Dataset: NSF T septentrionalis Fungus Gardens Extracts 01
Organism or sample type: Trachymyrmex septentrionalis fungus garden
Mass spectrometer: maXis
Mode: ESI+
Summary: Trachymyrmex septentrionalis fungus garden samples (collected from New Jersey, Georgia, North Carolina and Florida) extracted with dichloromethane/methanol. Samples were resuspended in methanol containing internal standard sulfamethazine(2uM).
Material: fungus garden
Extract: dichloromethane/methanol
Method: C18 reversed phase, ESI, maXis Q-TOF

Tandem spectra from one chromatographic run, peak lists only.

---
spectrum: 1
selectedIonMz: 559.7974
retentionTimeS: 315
mz_values: [421.347, 426.223, 393.350, 189.163, 422.345, 201.161, 191.182, 439.360, 187.149, 438.226, 297.254, 203.179, 440.249, 255.086, 204.187, 231.174, 229.161, 217.160, 294.705, 213.164, 313.250, 175.142]
intensity_values: [100, 62, 58, 53, 38, 36, 32, 31, 28, 25, 23, 21, 21, 20, 20, 20, 20, 18, 17, 17, 16, 16]

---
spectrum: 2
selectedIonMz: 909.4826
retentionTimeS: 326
mz_values: [909.478, 502.267, 192.176, 591.215, 673.612, 507.235, 557.312, 561.243, 386.132, 907.380, 421.232, 489.309, 846.320, 218.163, 544.291, 229.135, 629.211, 591.927, 317.212, 343.267, 542.797, 445.118]
intensity_values: [100, 5, 5, 5, 5, 5, 5, 4, 4, 4, 4, 4, 4, 4, 4, 4, 4, 4, 4, 4, 4, 4]

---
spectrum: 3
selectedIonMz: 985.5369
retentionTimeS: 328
mz_values: [437.341, 438.342, 455.355, 419.334, 497.324, 247.170, 439.344, 255.087, 297.256, 309.116, 313.222, 179.142, 303.235, 231.173, 175.146, 203.177, 219.172, 255.203, 275.208, 310.120, 423.291, 216.188]
intensity_values: [100, 28, 14, 11, 11, 10, 10, 10, 9, 8, 8, 7, 7, 7, 6, 6, 6, 5, 5, 5, 5, 5]

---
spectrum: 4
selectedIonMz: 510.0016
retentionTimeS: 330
mz_values: [507.305, 424.479, 395.486, 475.197, 508.315, 467.350, 274.201, 465.335, 480.483, 466.373, 442.479, 394.311, 261.083, 410.262, 508.270, 331.228, 186.055, 507.226, 466.329, 279.179, 184.087, 255.158]
intensity_values: [100, 76, 73, 67, 65, 63, 59, 49, 48, 43, 43, 42, 39, 35, 34, 34, 33, 32, 32, 31, 31, 30]

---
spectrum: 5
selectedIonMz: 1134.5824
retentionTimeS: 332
mz_values: [628.403, 646.410, 629.401, 647.419, 644.425, 309.121, 662.442, 419.328, 630.398, 437.336, 664.414, 648.416, 348.140, 454.258, 191.179, 304.129, 325.285, 634.750, 438.228, 633.324, 452.238, 506.157]
intensity_values: [100, 98, 50, 44, 35, 32, 22, 16, 16, 15, 15, 13, 12, 11, 11, 11, 10, 10, 9, 9, 9, 8]

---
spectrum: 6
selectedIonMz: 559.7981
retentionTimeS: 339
mz_values: [421.346, 357.201, 191.182, 189.167, 201.162, 422.351, 187.147, 203.175, 393.349, 426.225, 394.357, 257.227, 229.162, 229.193, 175.147, 217.160, 313.249, 192.066, 297.256, 438.223, 255.211, 311.276]
intensity_values: [100, 85, 58, 55, 51, 42, 41, 37, 36, 31, 27, 24, 24, 24, 23, 22, 21, 20, 20, 19, 19, 18]

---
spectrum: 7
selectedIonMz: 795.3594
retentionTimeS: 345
mz_values: [409.174, 410.178, 331.126, 387.193, 411.186, 388.197, 332.131, 409.245, 407.231, 287.210, 291.284, 389.200, 318.219, 705.454, 411.278, 704.886, 452.290, 456.209, 377.220, 384.134, 366.703, 380.046]
intensity_values: [100, 30, 11, 9, 6, 5, 5, 5, 4, 4, 3, 3, 3, 3, 3, 3, 3, 3, 3, 3, 3, 3]

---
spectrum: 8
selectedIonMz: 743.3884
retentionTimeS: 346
mz_values: [409.176, 410.178, 345.203, 379.237, 388.194, 359.218, 741.365, 701.332, 387.193, 193.122, 485.218, 393.239, 283.291, 410.364, 556.157, 604.525, 723.669, 588.328, 185.132, 362.108, 179.038, 329.245]
intensity_values: [100, 42, 14, 14, 12, 11, 11, 10, 10, 10, 10, 9, 9, 9, 9, 9, 9, 9, 9, 9, 9, 9]

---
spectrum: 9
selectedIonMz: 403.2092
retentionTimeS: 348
mz_values: [403.211, 249.107, 286.207, 297.206, 331.204, 360.160, 385.205, 223.094, 188.147, 197.129, 265.060, 401.251, 251.132, 307.150, 205.125, 315.142, 250.128, 375.207, 171.118, 230.139, 231.150, 365.062]
intensity_values: [100, 16, 5, 5, 5, 5, 5, 4, 4, 4, 4, 4, 4, 4, 4, 4, 4, 4, 4, 4, 4, 3]

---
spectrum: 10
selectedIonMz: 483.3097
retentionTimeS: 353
mz_values: [233.154, 421.310, 456.384, 405.317, 451.312, 441.340, 267.205, 213.162, 389.292, 455.328, 191.144, 244.190, 391.298, 449.297, 183.121, 187.147, 395.245, 467.300, 258.185, 287.198, 206.230, 245.163]
intensity_values: [100, 53, 37, 36, 36, 35, 31, 29, 29, 28, 23, 23, 22, 21, 21, 20, 20, 20, 19, 19, 18, 18]

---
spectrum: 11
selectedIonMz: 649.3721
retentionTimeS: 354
mz_values: [469.336, 423.323, 335.222, 336.223, 467.310, 324.118, 451.315, 483.305, 217.158, 367.199, 281.195, 225.127, 265.166, 423.219, 414.261, 405.315, 303.209, 647.414, 321.164, 527.373, 245.184, 429.287]
intensity_values: [100, 37, 24, 20, 20, 18, 18, 17, 17, 17, 16, 16, 16, 16, 15, 15, 15, 15, 15, 15, 14, 14]

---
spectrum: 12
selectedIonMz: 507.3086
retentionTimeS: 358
mz_values: [507.308, 184.073, 261.182, 185.079, 459.181, 441.302, 255.211, 407.254, 505.323, 183.042, 332.144, 438.226, 472.311, 207.176, 199.112, 199.145, 259.204, 291.108, 287.102, 187.148, 487.313, 451.315]
intensity_values: [100, 46, 9, 9, 7, 7, 6, 6, 5, 5, 5, 4, 4, 4, 4, 4, 4, 4, 4, 4, 4, 4]

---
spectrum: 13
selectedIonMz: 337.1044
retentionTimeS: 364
mz_values: [337.102, 229.158, 171.115, 185.133, 230.161, 255.118, 173.107, 229.193, 230.092, 202.168, 275.158, 215.149, 259.093, 203.144, 246.232, 239.189, 292.144, 186.134, 261.264, 199.152, 256.257, 253.189]
intensity_values: [100, 78, 41, 29, 26, 19, 19, 18, 17, 17, 17, 16, 16, 16, 16, 15, 14, 14, 14, 13, 13, 13]

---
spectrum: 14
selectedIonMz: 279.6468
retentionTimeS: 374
mz_values: [184.074, 240.098, 181.027, 250.106, 228.981, 221.088, 257.107, 226.016, 203.109, 238.094, 245.108, 251.140, 224.107, 251.088, 275.099, 262.040, 244.022, 265.000, 210.086, 221.155, 241.098]
intensity_values: [100, 100, 49, 32, 31, 27, 20, 19, 19, 18, 17, 16, 16, 15, 15, 15, 14, 14, 12, 11, 10]

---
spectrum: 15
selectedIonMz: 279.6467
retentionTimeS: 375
mz_values: [240.099, 184.074, 181.028, 210.968, 210.083, 181.051, 228.976, 274.143, 173.133, 216.129, 267.124, 218.172, 243.134, 192.956, 273.094, 220.053, 185.067, 266.123, 211.011, 182.060, 241.101, 211.062]
intensity_values: [100, 44, 39, 22, 18, 11, 11, 11, 10, 10, 10, 9, 9, 9, 9, 8, 8, 8, 7, 7, 7, 7]

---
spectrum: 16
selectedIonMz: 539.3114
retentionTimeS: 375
mz_values: [483.246, 337.273, 359.259, 473.186, 240.100, 338.283, 484.245, 371.180, 537.370, 463.285, 225.124, 442.487, 502.257, 337.411, 240.142, 370.190, 455.187, 424.962, 502.318, 202.111, 537.314, 272.177]
intensity_values: [100, 85, 14, 13, 13, 12, 11, 9, 9, 8, 8, 7, 6, 6, 6, 6, 6, 6, 5, 5, 5, 5]

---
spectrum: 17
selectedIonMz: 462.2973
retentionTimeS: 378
mz_values: [182.058, 337.273, 443.353, 338.272, 389.215, 241.167, 186.140, 189.167, 305.128, 285.179, 304.077, 321.192, 201.167, 399.265, 255.182, 229.161, 301.001, 337.218, 319.269, 223.138, 365.189, 193.094]
intensity_values: [100, 78, 29, 25, 19, 18, 17, 16, 16, 15, 13, 13, 13, 13, 13, 12, 12, 12, 12, 11, 11, 11]

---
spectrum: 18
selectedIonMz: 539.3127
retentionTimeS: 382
mz_values: [483.248, 502.325, 484.251, 337.275, 473.195, 499.212, 455.188, 509.321, 539.305, 474.205, 503.336, 483.304, 537.287, 443.181, 240.103, 509.769, 502.259, 537.361, 440.201, 338.276]
intensity_values: [100, 15, 12, 8, 6, 4, 4, 4, 4, 3, 3, 3, 3, 3, 3, 2, 2, 2, 2, 2]

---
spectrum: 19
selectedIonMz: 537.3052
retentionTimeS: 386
mz_values: [537.304, 259.152, 255.065, 499.338, 181.050, 315.192, 506.212, 199.143, 313.120, 334.661, 483.232, 287.081, 175.108, 295.217, 221.072, 337.278, 449.183, 451.286, 467.223, 256.142, 295.243, 318.195]
intensity_values: [100, 8, 8, 8, 7, 7, 7, 7, 7, 7, 6, 6, 6, 6, 6, 6, 6, 6, 6, 6, 6, 6]

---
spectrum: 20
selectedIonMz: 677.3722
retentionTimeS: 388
mz_values: [677.370, 299.198, 515.320, 365.226, 187.147, 674.431, 675.343, 347.255, 408.324, 329.243, 269.094, 385.209, 419.229, 675.381, 190.088, 658.425, 258.073, 348.187, 225.161, 505.211, 555.295, 341.174]
intensity_values: [100, 8, 7, 4, 4, 3, 3, 3, 3, 3, 2, 2, 2, 2, 2, 2, 2, 2, 2, 2, 2, 2]

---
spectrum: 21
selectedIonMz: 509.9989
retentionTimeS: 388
mz_values: [507.301, 337.279, 493.323, 391.147, 338.275, 414.465, 508.322, 494.348, 250.063, 184.077, 329.253, 411.742, 424.479, 229.155, 215.134, 329.211, 481.205, 508.277, 297.698, 175.934, 471.298, 249.115]
intensity_values: [100, 88, 64, 61, 48, 43, 40, 39, 37, 37, 37, 37, 36, 35, 35, 34, 34, 34, 33, 32, 32, 31]

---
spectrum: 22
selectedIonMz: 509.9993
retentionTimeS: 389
mz_values: [508.327, 507.311, 493.318, 337.273, 424.483, 383.181, 491.293, 255.139, 423.168, 304.153, 229.129, 361.254, 359.268, 385.271, 233.159, 435.259, 178.091, 249.179, 411.315, 285.184, 201.016, 318.183]
intensity_values: [100, 83, 38, 36, 31, 28, 27, 26, 26, 25, 25, 23, 23, 23, 22, 22, 21, 21, 21, 21, 20, 20]

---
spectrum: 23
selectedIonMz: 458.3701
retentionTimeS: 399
mz_values: [458.371, 439.354, 231.175, 175.146, 235.168, 285.219, 421.346, 201.161, 303.233, 215.182, 257.228, 205.160, 199.146, 189.164, 245.193, 203.177, 221.189, 249.187, 257.192, 299.235, 202.169, 187.153]
intensity_values: [100, 29, 23, 19, 18, 17, 15, 13, 10, 10, 9, 9, 9, 9, 8, 7, 7, 7, 7, 7, 6, 6]

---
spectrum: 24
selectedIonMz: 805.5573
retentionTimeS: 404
mz_values: [247.128, 335.214, 493.339, 803.491, 495.305, 471.345, 349.229, 333.150, 279.229, 337.108, 497.280, 336.187, 545.309, 511.344, 317.210, 318.215, 313.244, 336.222, 693.284, 733.513, 534.108, 473.276]
intensity_values: [100, 44, 35, 23, 22, 20, 19, 18, 17, 16, 16, 16, 15, 15, 14, 14, 14, 14, 13, 13, 13, 13]

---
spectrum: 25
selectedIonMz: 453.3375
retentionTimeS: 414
mz_values: [437.342, 187.145, 203.177, 201.161, 229.194, 453.339, 241.193, 261.189, 189.162, 239.175, 253.199, 191.183, 409.346, 255.215, 229.160, 299.196, 439.346, 389.325, 287.198, 213.160, 185.133, 188.150]
intensity_values: [100, 92, 78, 66, 66, 62, 53, 52, 49, 49, 46, 43, 38, 35, 33, 31, 30, 27, 26, 25, 25, 24]

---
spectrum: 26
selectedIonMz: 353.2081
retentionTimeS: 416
mz_values: [353.211, 261.215, 191.103, 241.116, 337.204, 210.132, 247.026, 197.137, 319.196, 341.228, 227.063, 204.140, 333.212, 243.145, 245.104, 243.209, 271.202, 330.259, 317.216]
intensity_values: [100, 20, 14, 14, 10, 9, 9, 9, 8, 8, 8, 7, 7, 6, 6, 5, 5, 5, 4]

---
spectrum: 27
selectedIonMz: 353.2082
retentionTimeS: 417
mz_values: [353.210, 337.205, 255.216, 206.109, 291.141, 291.204, 229.125, 314.215, 351.258, 211.002, 262.177, 350.235, 217.115, 228.171, 253.107, 278.134, 288.050]
intensity_values: [100, 36, 12, 10, 10, 10, 8, 8, 8, 7, 7, 7, 6, 6, 5, 5, 4]

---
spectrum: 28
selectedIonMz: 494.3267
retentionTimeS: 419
mz_values: [494.332, 353.303, 491.307, 225.164, 431.371, 257.081, 292.138, 180.101, 219.096, 491.269, 187.099, 290.221, 177.160, 315.190, 221.228, 191.188, 429.268, 391.179, 315.269, 198.058, 288.199, 303.199]
intensity_values: [100, 65, 52, 36, 30, 26, 26, 24, 23, 23, 22, 22, 21, 21, 21, 20, 20, 19, 19, 19, 19, 18]

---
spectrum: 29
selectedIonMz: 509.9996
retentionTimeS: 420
mz_values: [507.304, 508.316, 313.275, 295.196, 448.160, 390.746, 376.262, 386.468, 379.184, 479.306, 475.355, 273.148, 508.269, 386.988, 466.300, 192.067, 281.190, 360.972, 417.237, 386.185, 507.460, 266.139]
intensity_values: [100, 37, 22, 22, 21, 20, 20, 20, 19, 19, 19, 19, 18, 18, 17, 17, 17, 17, 17, 17, 16, 15]

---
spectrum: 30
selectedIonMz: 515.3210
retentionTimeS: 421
mz_values: [515.315, 473.251, 204.152, 405.248, 463.283, 307.271, 384.185, 178.092, 257.097, 401.261, 214.038, 413.298, 513.366, 245.115, 373.303, 220.959, 227.055, 369.227, 317.244, 456.107, 297.232, 187.071]
intensity_values: [100, 16, 16, 16, 16, 15, 15, 15, 15, 15, 14, 14, 14, 14, 13, 13, 13, 13, 13, 12, 12, 12]
